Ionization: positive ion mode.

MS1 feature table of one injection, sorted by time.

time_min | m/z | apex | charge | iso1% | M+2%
15.92 | 652.654 | 4.7e1 | - | - | -
15.92 | 579.565 | 4.5e1 | - | - | -
15.92 | 598.625 | 3.0e1 | - | - | -
15.92 | 524.376 | 3.0e1 | - | - | -
15.92 | 787.476 | 2.9e1 | - | - | -
15.92 | 575.526 | 2.6e1 | - | - | -
15.92 | 734.741 | 2.2e1 | - | - | -
15.92 | 521.474 | 2.2e1 | - | - | -
15.93 | 548.520 | 5.4e1 | - | - | -
15.93 | 588.541 | 4.9e1 | - | - | -
15.93 | 628.578 | 4.1e1 | - | - | -
15.93 | 637.632 | 3.9e1 | - | - | -
15.93 | 603.560 | 3.4e1 | - | - | -
15.93 | 700.667 | 3.0e1 | - | - | -
15.93 | 698.649 | 2.6e1 | - | - | -
15.93 | 670.614 | 2.5e1 | - | - | -
15.94 | 441.309 | 9.8e1 | - | - | -
15.94 | 524.517 | 5.9e1 | - | - | -
15.94 | 607.596 | 4.5e1 | - | - | -
15.94 | 688.669 | 3.9e1 | - | - | -
15.94 | 494.457 | 3.7e1 | - | - | -
15.94 | 675.659 | 3.1e1 | - | - | -
15.94 | 497.483 | 2.7e1 | - | - | -
15.94 | 523.497 | 2.5e1 | - | - | -
15.94 | 541.551 | 2.4e1 | - | - | -
15.94 | 484.485 | 2.4e1 | - | - | -
15.95 | 609.602 | 4.2e1 | - | - | -
15.95 | 690.671 | 3.8e1 | - | - | -
15.95 | 615.559 | 2.7e1 | - | - | -
15.95 | 506.460 | 2.6e1 | - | - | -
15.96 | 554.557 | 7.1e1 | - | - | -
15.96 | 618.582 | 6.2e1 | - | - | -
15.96 | 664.662 | 5.5e1 | - | - | -
15.96 | 243.883 | 3.5e1 | - | - | -
15.96 | 532.482 | 3.3e1 | - | - | -
15.96 | 787.442 | 3.1e1 | - | - | -
15.96 | 626.660 | 2.8e1 | - | - | -
15.96 | 659.612 | 2.6e1 | - | - | -
15.96 | 525.514 | 2.5e1 | - | - | -
15.96 | 284.907 | 2.1e1 | - | - | -
15.97 | 618.593 | 7.0e1 | - | - | -
15.97 | 633.415 | 6.9e1 | 1 | 64 | -
15.97 | 441.304 | 5.9e1 | - | - | -
15.97 | 548.510 | 5.5e1 | - | - | -
15.97 | 663.646 | 3.7e1 | - | - | -
15.97 | 563.537 | 3.7e1 | - | - | -
15.97 | 619.435 | 3.2e1 | - | - | -
15.98 | 616.577 | 5.8e1 | - | - | -
15.98 | 593.582 | 5.0e1 | - | - | -
15.98 | 383.255 | 4.7e1 | - | - | -
15.98 | 661.427 | 3.3e1 | - | - | -
15.98 | 100.011 | 2.1e1 | - | - | -
15.99 | 615.397 | 6.5e1 | - | - | -
15.99 | 649.398 | 6.0e1 | - | - | -
15.99 | 181.122 | 3.6e1 | - | - | -
15.99 | 650.415 | 2.8e1 | - | - | -
15.99 | 542.565 | 2.7e1 | - | - | -
15.99 | 673.414 | 2.6e1 | - | - | -
15.99 | 537.513 | 2.6e1 | - | - | -
16.00 | 553.544 | 4.1e1 | - | - | -
16.00 | 631.398 | 2.1e1 | - | - | -
16.01 | 665.392 | 9.1e1 | - | - | -
16.01 | 550.531 | 6.9e1 | - | - | -
16.01 | 658.618 | 4.6e1 | - | - | -
16.01 | 284.180 | 2.9e1 | - | - | -
16.01 | 549.511 | 2.8e1 | - | - | -
16.01 | 226.949 | 2.4e1 | - | - | -
16.02 | 407.271 | 7.6e1 | - | - | -
16.02 | 568.574 | 7.2e1 | - | - | -
16.02 | 421.254 | 5.9e1 | - | - | -
16.02 | 641.584 | 4.4e1 | - | - | -
16.02 | 512.509 | 4.3e1 | - | - | -
16.02 | 689.667 | 2.3e1 | - | - | -
16.02 | 485.335 | 2.2e1 | - | - | -
16.02 | 411.245 | 2.2e1 | - | - | -
16.02 | 405.259 | 2.1e1 | - | - | -
16.02 | 311.933 | 9.7e1 | - | - | -
16.02 | 311.072 | 8.7e1 | - | - | -
16.02 | 275.274 | 7.7e1 | - | - | -
16.02 | 633.611 | 4.6e1 | - | - | -
16.02 | 586.520 | 3.3e1 | - | - | -
16.02 | 378.293 | 2.5e1 | - | - | -
16.02 | 598.618 | 2.5e1 | - | - | -
16.02 | 730.704 | 2.3e1 | - | - | -
16.02 | 182.962 | 2.3e1 | - | - | -
16.03 | 560.511 | 4.4e1 | - | - | -
16.03 | 563.527 | 4.2e1 | - | - | -
16.04 | 901.548 | 1.0e2 | 1 | 48 | -
16.04 | 902.537 | 6.5e1 | - | - | -
16.04 | 642.594 | 4.6e1 | - | - | -
16.04 | 441.312 | 4.3e1 | - | - | -
16.04 | 615.566 | 3.3e1 | - | - | -
16.04 | 661.639 | 3.2e1 | - | - | -
16.04 | 601.540 | 2.9e1 | - | - | -
16.04 | 670.625 | 2.5e1 | - | - | -
16.05 | 652.659 | 4.8e1 | - | - | -
16.05 | 591.567 | 3.9e1 | - | - | -
16.05 | 600.539 | 3.5e1 | - | - | -
16.05 | 694.701 | 3.5e1 | - | - | -
16.05 | 589.553 | 3.3e1 | - | - | -
16.05 | 541.555 | 2.4e1 | - | - | -
16.05 | 102.127 | 2.2e1 | - | - | -
16.06 | 634.620 | 7.8e1 | - | - | -
16.06 | 688.662 | 4.7e1 | - | - | -
16.06 | 611.625 | 3.8e1 | - | - | -
16.06 | 732.725 | 2.6e1 | - | - | -
16.06 | 273.162 | 2.6e1 | - | - | -
16.06 | 494.464 | 2.3e1 | - | - | -
16.07 | 580.570 | 8.4e1 | - | - | -
16.07 | 604.575 | 7.9e1 | - | - | -
16.07 | 636.632 | 7.3e1 | 1 | 48 | -
16.07 | 638.653 | 5.3e1 | 1 | 54 | -
16.07 | 666.670 | 3.9e1 | - | - | -
16.07 | 675.672 | 3.1e1 | - | - | -
16.07 | 684.632 | 2.7e1 | - | - | -
16.07 | 140.998 | 2.6e1 | - | - | -
16.07 | 427.305 | 2.4e1 | - | - | -
16.07 | 226.953 | 2.3e1 | - | - | -
16.07 | 585.515 | 2.2e1 | - | - | -
16.07 | 511.497 | 2.2e1 | - | - | -
16.08 | 811.494 | 1.0e2 | 1 | 48 | -
16.08 | 590.554 | 7.9e1 | - | - | -
16.08 | 522.496 | 5.2e1 | - | - | -
16.08 | 676.673 | 4.2e1 | 1 | 68 | -
16.08 | 804.534 | 4.2e1 | - | - | -
16.08 | 512.515 | 3.8e1 | 1 | 45 | -
16.08 | 496.484 | 3.6e1 | - | - | -
16.08 | 811.485 | 8.6e1 | 1 | 57 | -
16.08 | 607.598 | 5.6e1 | - | - | -
16.08 | 551.526 | 3.9e1 | - | - | -
16.08 | 520.484 | 2.9e1 | - | - | -
16.09 | 634.628 | 7.5e1 | - | - | -
16.09 | 678.674 | 5.0e1 | - | - | -
16.09 | 574.533 | 4.7e1 | - | - | -
16.09 | 510.499 | 4.6e1 | - | - | -
16.09 | 631.587 | 3.2e1 | - | - | -
16.09 | 575.521 | 2.8e1 | - | - | -
16.09 | 597.619 | 2.8e1 | - | - | -
16.09 | 615.560 | 2.7e1 | - | - | -
16.09 | 528.530 | 2.1e1 | - | - | -
16.10 | 536.512 | 6.3e1 | - | - | -
16.10 | 584.595 | 3.6e1 | - | - | -
16.10 | 684.643 | 3.4e1 | - | - | -
16.10 | 625.636 | 3.0e1 | - | - | -
16.10 | 525.519 | 2.5e1 | - | - | -
16.10 | 419.301 | 2.2e1 | - | - | -
16.11 | 617.418 | 7.0e1 | 1 | 57 | -
16.11 | 610.622 | 5.8e1 | - | - | -
16.11 | 583.414 | 5.1e1 | - | - | -
16.11 | 588.544 | 5.0e1 | - | - | -
16.11 | 413.266 | 3.2e1 | - | - | -
16.11 | 633.417 | 2.9e1 | - | - | -
16.11 | 265.960 | 2.6e1 | - | - | -
16.11 | 634.420 | 2.4e1 | - | - | -
16.11 | 544.478 | 2.1e1 | - | - | -
16.12 | 662.648 | 6.4e1 | - | - | -
16.12 | 601.414 | 5.9e1 | - | - | -
16.12 | 311.316 | 5.8e1 | - | - | -
16.12 | 656.609 | 3.6e1 | - | - | -
16.12 | 673.638 | 2.4e1 | - | - | -
16.13 | 604.569 | 7.2e1 | - | - | -
16.13 | 624.632 | 6.6e1 | - | - | -
16.13 | 441.303 | 4.8e1 | - | - | -
16.13 | 184.988 | 4.4e1 | - | - | -
16.13 | 651.659 | 3.5e1 | - | - | -
16.13 | 629.569 | 3.4e1 | - | - | -
16.13 | 659.615 | 3.3e1 | - | - | -
16.13 | 583.604 | 3.0e1 | - | - | -
16.13 | 675.665 | 2.8e1 | - | - | -
16.13 | 485.346 | 2.6e1 | - | - | -
16.13 | 484.486 | 2.4e1 | - | - | -
16.13 | 618.588 | 7.8e1 | - | - | -
16.14 | 578.555 | 8.2e1 | - | - | -
16.14 | 660.634 | 5.7e1 | - | - | -
16.14 | 637.630 | 3.7e1 | - | - | -
16.14 | 397.282 | 2.5e1 | - | - | -
16.14 | 655.593 | 2.4e1 | - | - | -
16.15 | 632.608 | 7.3e1 | - | - | -
16.15 | 540.544 | 5.4e1 | - | - | -
16.15 | 129.990 | 2.6e1 | - | - | -
16.16 | 605.579 | 4.4e1 | - | - | -
16.16 | 141.984 | 2.6e1 | - | - | -
16.17 | 526.532 | 5.1e1 | - | - | -
16.17 | 615.401 | 4.4e1 | - | - | -
16.17 | 534.502 | 3.9e1 | - | - | -
16.17 | 427.296 | 3.2e1 | - | - | -
16.17 | 621.431 | 3.2e1 | - | - | -
16.18 | 250.176 | 8.9e1 | - | - | -
16.18 | 610.611 | 7.0e1 | - | - | -
16.18 | 554.556 | 6.8e1 | - | - | -
16.18 | 301.287 | 6.7e1 | - | - | -
16.18 | 358.303 | 6.0e1 | - | - | -
16.18 | 671.640 | 4.4e1 | - | - | -
16.18 | 565.539 | 3.8e1 | - | - | -
16.18 | 589.542 | 3.5e1 | - | - | -
16.18 | 704.703 | 3.1e1 | - | - | -
16.18 | 212.199 | 3.0e1 | - | - | -
16.18 | 198.183 | 2.9e1 | - | - | -
16.18 | 598.525 | 2.2e1 | - | - | -
16.19 | 591.557 | 4.5e1 | - | - | -
